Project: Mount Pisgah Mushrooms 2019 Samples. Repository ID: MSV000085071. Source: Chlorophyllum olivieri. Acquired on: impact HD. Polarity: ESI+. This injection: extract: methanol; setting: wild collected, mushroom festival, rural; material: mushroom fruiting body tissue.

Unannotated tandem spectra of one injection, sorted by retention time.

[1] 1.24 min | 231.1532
#M/Z,rel. int.
70.031,525
72.047,1000
81.037,57
84.049,46
84.925,65
86.027,63
86.065,672
98.946,65
105.042,96
109.035,52
115.027,64
116.043,759
120.017,70
132.080,54
134.034,46
135.054,45
138.067,54
146.041,92
173.063,105
187.067,68
188.048,51
202.078,93

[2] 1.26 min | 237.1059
#M/Z,rel. int.
86.028,1000
87.033,62
105.041,69
108.016,409
109.007,60
109.035,69
110.032,117
120.018,59
130.977,139
134.035,68
136.014,169
136.054,58
151.099,480
152.101,76
160.051,72
167.064,65
175.065,71
177.042,58
177.081,361
178.066,631
179.067,75
189.077,60

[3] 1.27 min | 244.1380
#M/Z,rel. int.
83.017,157
84.997,1000
86.028,68
120.054,47
144.077,70
185.061,111

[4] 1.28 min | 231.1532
#M/Z,rel. int.
70.032,390
72.047,824
84.048,178
84.997,109
86.065,418
93.040,131
107.055,93
116.043,1000
117.044,75
118.038,80
120.018,109
146.037,133
150.070,79
159.071,83
172.052,105
173.061,103
183.071,75
185.045,76
187.066,140
188.051,183
202.076,90
229.081,71

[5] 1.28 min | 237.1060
#M/Z,rel. int.
81.001,47
84.012,63
86.029,1000
98.943,41
108.016,316
109.023,62
110.031,164
120.053,62
121.018,45
129.044,59
130.039,48
132.053,58
136.015,169
146.041,49
148.987,47
151.098,410
177.080,208
178.066,378

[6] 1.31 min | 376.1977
#M/Z,rel. int.
84.049,416
85.052,94
110.043,89
116.042,82
120.053,103
129.076,1000
130.022,132
130.079,127
134.019,84
136.049,143
139.062,115
140.044,233
154.027,84
178.062,111
184.077,96
188.052,84
199.089,154
209.072,795
227.085,351
245.096,144
259.063,89
263.110,77

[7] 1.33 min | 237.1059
#M/Z,rel. int.
84.012,65
86.028,568
105.039,49
108.015,237
110.033,158
120.016,118
120.052,48
130.039,41
130.974,59
133.046,58
136.014,142
136.050,45
148.987,40
151.099,1000
153.106,63
158.071,56
160.052,69
163.034,41
176.050,56
177.080,101
178.065,447
179.069,91

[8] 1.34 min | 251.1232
#M/Z,rel. int.
93.040,90
103.025,261
105.041,47
107.020,66
107.055,45
120.053,1000
121.056,77
131.022,93
134.037,52
146.038,75
163.016,47
166.063,43
170.076,76
188.086,402
191.012,72
213.071,46
234.095,55

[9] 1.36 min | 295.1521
#M/Z,rel. int.
86.065,206
91.022,166
107.019,52
110.042,68
118.038,52
119.022,225
120.054,110
132.052,46
136.050,1000
137.055,65
146.035,77
147.038,48
160.071,44
165.032,91
166.063,45
182.062,43
189.055,159
282.111,51

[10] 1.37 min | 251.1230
#M/Z,rel. int.
103.024,238
107.023,114
110.043,75
111.052,55
120.053,1000
121.056,87
124.966,43
130.039,73
131.022,122
132.055,54
133.052,61
136.036,68
143.048,51
146.037,68
163.014,44
166.064,42
188.086,519
209.109,66
234.093,75
235.101,43
237.059,44

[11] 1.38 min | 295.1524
#M/Z,rel. int.
86.030,47
86.064,99
91.024,119
110.044,42
118.038,52
119.021,148
120.053,122
123.016,40
130.024,42
136.050,1000
137.053,82
140.046,46
146.034,52
165.032,53
188.050,49
189.055,81

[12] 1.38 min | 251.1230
#M/Z,rel. int.
84.049,58
87.011,54
91.024,59
103.025,247
105.038,58
106.037,55
107.023,59
120.053,1000
121.057,101
131.024,115
132.055,57
134.034,104
136.031,53
146.036,83
149.035,89
170.075,129
188.088,498
189.090,88
206.037,70
209.109,80
217.079,58
234.094,92

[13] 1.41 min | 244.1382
#M/Z,rel. int.
83.017,174
84.997,1000
86.000,55
101.030,53
144.078,61
185.060,144

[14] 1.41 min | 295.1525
#M/Z,rel. int.
86.064,82
91.024,151
119.021,184
120.053,264
132.055,49
136.050,1000
137.053,90
140.048,81
146.036,82
147.041,56
178.063,144
188.049,71
189.054,95

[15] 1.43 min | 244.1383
#M/Z,rel. int.
83.017,198
84.997,1000
101.031,81
144.079,46
185.059,130
197.050,52
225.049,58
244.138,42

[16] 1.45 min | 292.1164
#M/Z,rel. int.
86.028,64
91.023,59
109.018,56
119.023,125
130.039,137
132.055,118
136.051,466
144.056,90
146.036,389
147.035,108
159.032,218
159.068,193
170.039,89
171.042,57
178.063,62
188.050,1000
189.051,130
205.044,92
205.077,88
207.054,83
207.080,72
275.087,296

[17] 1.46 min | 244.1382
#M/Z,rel. int.
83.017,149
84.997,1000
85.999,47
101.029,78
144.077,66
185.060,112

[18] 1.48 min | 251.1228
#M/Z,rel. int.
95.032,167
103.025,436
107.021,94
110.042,177
120.053,819
121.037,81
121.060,75
128.022,173
131.023,259
132.025,69
141.042,90
146.035,137
146.073,178
148.051,98
149.047,73
170.075,164
185.048,113
188.087,1000
189.092,107
209.109,139
234.096,229
249.143,105

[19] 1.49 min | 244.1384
#M/Z,rel. int.
83.017,189
84.997,1000
86.000,41
101.030,48
144.077,59
185.060,102
225.048,40

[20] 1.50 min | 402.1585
#M/Z,rel. int.
86.065,45
173.070,46
178.065,50
281.079,400
282.083,116
283.093,57
309.112,640
310.116,79
324.125,259
325.108,337
326.116,54
353.103,149
354.107,66
370.130,1000
371.134,186

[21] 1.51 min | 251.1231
#M/Z,rel. int.
103.025,375
105.040,76
107.020,172
110.041,68
120.053,879
121.056,78
128.021,115
130.042,67
131.024,148
132.055,86
136.039,78
146.036,202
146.072,342
147.075,95
170.073,152
185.053,81
188.087,1000
189.091,88
191.014,77
206.098,78
234.095,312
249.144,77

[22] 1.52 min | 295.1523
#M/Z,rel. int.
91.023,159
119.021,116
120.054,88
136.050,1000
137.053,94
188.049,42
189.053,84

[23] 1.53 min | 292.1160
#M/Z,rel. int.
91.024,122
110.042,51
115.024,52
118.037,71
119.022,182
120.054,99
130.039,84
132.054,83
136.050,734
144.057,189
146.036,502
147.038,94
159.032,41
159.069,206
170.039,65
178.066,71
188.050,1000
189.052,64
205.076,107

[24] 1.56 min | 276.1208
#M/Z,rel. int.
84.048,41
118.038,42
129.077,55
130.041,41
132.053,83
144.055,183
146.036,461
147.039,105
159.067,130
170.038,71
178.063,66
185.082,43
188.050,1000
189.055,96
191.061,48
205.079,76

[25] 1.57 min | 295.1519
#M/Z,rel. int.
86.064,42
91.023,143
119.022,197
120.053,84
136.050,1000
137.053,76
147.038,56
178.066,57
188.050,46
189.053,91

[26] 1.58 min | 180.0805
#M/Z,rel. int.
77.006,58
91.023,82
93.039,159
95.017,61
103.025,606
108.015,51
117.028,54
120.053,1000
121.037,43
121.057,71

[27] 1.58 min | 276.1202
#M/Z,rel. int.
118.038,102
130.038,59
132.055,102
144.057,170
146.035,586
159.068,118
170.039,113
188.050,1000
189.053,57
191.065,43

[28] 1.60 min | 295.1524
#M/Z,rel. int.
86.064,46
91.024,133
119.022,133
120.054,116
136.050,1000
137.051,41
140.046,74
146.035,41
178.067,48
189.053,92

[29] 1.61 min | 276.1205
#M/Z,rel. int.
118.036,81
130.040,59
132.053,79
142.040,57
144.056,206
146.036,487
159.067,144
170.039,97
178.064,93
188.050,1000
189.055,61
205.078,55

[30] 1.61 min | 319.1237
#M/Z,rel. int.
108.015,140
130.038,482
144.058,210
146.035,607
159.068,366
170.038,238
172.053,333
173.056,136
187.066,338
188.050,1000
233.074,139
239.069,115
243.059,265
255.097,441
256.098,121
257.115,191
259.092,152
273.109,484
275.126,145
285.072,125
300.120,111
301.108,233

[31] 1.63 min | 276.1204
#M/Z,rel. int.
118.037,89
130.038,105
132.056,73
144.057,206
146.036,570
147.039,70
159.068,182
170.038,71
178.065,44
188.050,1000
189.052,81
205.077,67

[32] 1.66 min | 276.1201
#M/Z,rel. int.
118.038,70
130.039,78
132.056,63
144.057,129
146.035,586
147.037,70
159.067,78
170.038,60
178.066,53
188.050,1000
189.053,69
205.077,72

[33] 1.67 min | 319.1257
#M/Z,rel. int.
120.016,134
130.038,351
140.047,116
144.056,129
146.035,601
147.041,125
159.068,174
170.037,196
178.066,126
182.037,117
187.066,227
188.050,1000
189.049,146
215.063,142
231.097,119
243.062,205
255.096,452
256.098,117
257.115,191
259.090,168
273.107,178
275.117,117

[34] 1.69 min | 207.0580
#M/Z,rel. int.
105.042,54
110.032,47
115.026,64
117.033,51
118.038,214
121.998,226
130.039,55
133.050,122
142.043,41
143.050,51
144.055,73
146.035,107
147.038,67
161.048,257
189.045,1000
190.047,83
207.057,292

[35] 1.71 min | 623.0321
#M/Z,rel. int.
269.920,41
289.930,58
331.944,110
351.949,80
353.946,44
393.963,174
395.957,48
413.972,103
415.964,133
455.982,169
457.979,49
475.990,217
477.986,342
540.003,854
541.004,102
558.014,292
623.031,1000

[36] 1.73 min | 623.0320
#M/Z,rel. int.
287.935,39
289.927,60
291.926,45
329.947,46
331.942,99
351.951,65
393.964,198
395.960,43
413.969,130
415.967,122
455.983,202
475.989,186
477.984,360
478.982,38
540.004,813
541.005,96
558.015,276
559.016,39
623.031,1000

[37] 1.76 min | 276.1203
#M/Z,rel. int.
118.038,144
130.038,72
132.055,117
144.056,156
146.036,606
147.039,71
159.068,122
170.037,98
188.050,1000
189.054,79
205.078,55

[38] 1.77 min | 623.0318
#M/Z,rel. int.
331.944,80
351.949,48
353.947,55
393.962,140
395.961,43
413.969,84
415.966,108
455.982,153
457.983,45
475.988,176
477.985,270
540.004,847
541.007,70
558.015,247
623.032,1000

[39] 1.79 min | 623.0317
#M/Z,rel. int.
289.930,40
331.943,85
351.952,55
393.963,157
413.970,88
415.966,107
455.980,132
475.987,148
477.985,278
540.003,761
541.008,66
558.014,242
623.032,1000

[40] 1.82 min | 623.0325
#M/Z,rel. int.
289.928,63
331.944,88
351.952,53
393.962,133
413.972,119
415.965,111
455.983,173
457.979,48
475.990,146
477.984,299
540.003,858
541.005,60
558.015,269
623.032,1000

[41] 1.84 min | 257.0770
#M/Z,rel. int.
95.030,22
120.019,9
138.031,18
142.041,10
163.027,10
164.035,9
170.038,62
171.043,12
188.051,13
198.034,32
209.110,81
211.068,58
212.071,9
229.079,12
239.064,78
240.067,11
242.052,222
243.057,26
255.115,40
257.077,1000

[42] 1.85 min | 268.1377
#M/Z,rel. int.
84.051,193
84.996,127
87.012,125
110.042,130
112.942,163
120.020,187
120.053,192
130.977,339
132.053,179
135.033,155
136.038,656
155.058,157
156.066,133
164.047,158
174.033,192
179.072,136
207.058,326
209.042,157
222.086,1000
223.087,321
225.110,163
266.113,691

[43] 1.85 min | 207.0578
#M/Z,rel. int.
118.038,62
121.996,191
133.051,161
146.035,52
161.048,114
189.045,1000
190.049,52
207.057,262

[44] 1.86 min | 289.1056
#M/Z,rel. int.
95.030,217
103.025,177
107.020,186
114.026,94
116.041,73
120.052,102
124.011,69
131.023,204
135.029,70
141.041,346
144.056,95
146.034,66
146.073,156
152.033,78
153.042,305
197.084,73
226.068,106
227.097,100
243.096,1000
244.097,137
287.123,90
289.106,931

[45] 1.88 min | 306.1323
#M/Z,rel. int.
84.049,48
86.066,62
98.030,66
120.017,66
120.052,62
130.037,66
144.057,111
146.036,403
147.039,52
152.046,97
158.060,49
159.066,123
162.067,146
170.037,59
178.065,50
188.050,1000
189.051,164
193.077,45
197.085,47
205.078,57
227.064,90
245.078,125

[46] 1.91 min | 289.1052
#M/Z,rel. int.
86.067,74
95.030,279
97.994,78
103.024,252
107.021,149
130.039,68
131.024,132
141.041,304
142.049,55
146.073,96
153.042,127
170.073,52
178.065,91
192.082,58
197.088,55
226.067,112
227.111,53
243.097,1000
244.103,157
245.116,53
287.124,108
289.105,757

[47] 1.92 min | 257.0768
#M/Z,rel. int.
120.018,10
134.035,10
138.030,28
159.045,10
170.038,70
171.042,11
188.051,15
198.035,31
209.110,28
211.068,58
229.081,9
239.065,92
240.070,14
242.053,224
243.056,32
255.117,14
257.077,1000

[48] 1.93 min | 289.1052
#M/Z,rel. int.
79.020,111
86.065,127
95.030,287
103.026,194
105.041,82
107.020,196
120.052,84
130.039,134
131.021,108
141.041,305
146.072,244
152.032,117
153.042,140
154.046,100
155.061,92
199.010,76
226.071,76
227.100,96
243.096,1000
244.098,111
287.124,157
289.106,939

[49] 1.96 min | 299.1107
#M/Z,rel. int.
87.013,68
120.056,57
136.035,46
137.006,48
147.032,49
151.026,384
151.062,99
153.041,137
155.020,58
179.057,66
181.038,43
219.058,327
237.070,1000
238.074,102
239.085,68

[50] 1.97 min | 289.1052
#M/Z,rel. int.
79.020,64
91.023,65
95.030,235
96.014,65
103.025,254
105.039,59
107.020,191
120.054,58
130.038,74
131.023,142
134.024,60
141.041,337
144.052,54
146.072,86
153.042,304
154.049,67
167.093,57
199.008,58
226.069,87
243.097,1000
244.100,137
289.105,797

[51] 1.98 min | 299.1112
#M/Z,rel. int.
86.063,43
87.012,48
116.041,40
135.030,83
137.009,46
147.031,58
151.026,533
152.029,61
153.041,97
155.021,58
163.027,52
179.058,72
181.040,69
213.042,44
219.058,312
220.062,60
237.070,1000
255.063,49
255.105,52
297.112,46

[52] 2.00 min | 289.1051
#M/Z,rel. int.
79.021,62
95.030,124
103.025,246
107.020,75
114.028,53
120.053,47
130.039,63
131.023,104
135.031,42
141.041,179
146.071,43
153.042,176
154.044,40
192.081,75
197.034,44
197.088,40
199.102,44
226.068,55
243.096,1000
244.101,138
289.105,775

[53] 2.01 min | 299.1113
#M/Z,rel. int.
86.064,43
111.028,47
136.040,74
137.010,143
147.031,81
151.026,397
151.065,43
153.042,85
155.021,70
181.038,64
219.059,374
237.070,1000
238.073,123
239.081,49

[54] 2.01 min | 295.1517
#M/Z,rel. int.
91.023,104
119.022,208
120.055,42
136.050,1000
151.027,56
219.056,62
237.071,137
295.153,84

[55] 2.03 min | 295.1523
#M/Z,rel. int.
91.024,111
119.022,243
136.050,1000
137.053,54
219.060,49
237.071,126

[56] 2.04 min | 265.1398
#M/Z,rel. int.
70.033,74
72.046,202
86.066,119
98.947,76
103.025,100
110.044,84
116.044,91
120.053,1000
130.039,73
132.054,136
136.036,98
136.053,99
146.036,90
146.070,74
162.031,155
166.064,203
178.066,83
179.025,98
216.046,176
217.053,107
218.061,705
219.068,101

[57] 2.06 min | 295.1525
#M/Z,rel. int.
91.023,141
119.022,257
136.050,1000
137.052,73
237.071,97

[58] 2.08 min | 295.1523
#M/Z,rel. int.
91.023,197
119.021,239
136.050,1000
137.053,93
219.057,40
237.070,125

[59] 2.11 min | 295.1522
#M/Z,rel. int.
91.024,148
119.022,194
136.050,1000
137.053,75
237.071,49

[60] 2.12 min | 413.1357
#M/Z,rel. int.
72.046,45
86.064,53
110.043,94
116.042,81
120.038,53
130.024,41
136.036,1000
137.038,75
162.018,734
163.020,94
178.065,49
183.052,45
187.087,42
281.084,373
411.161,50
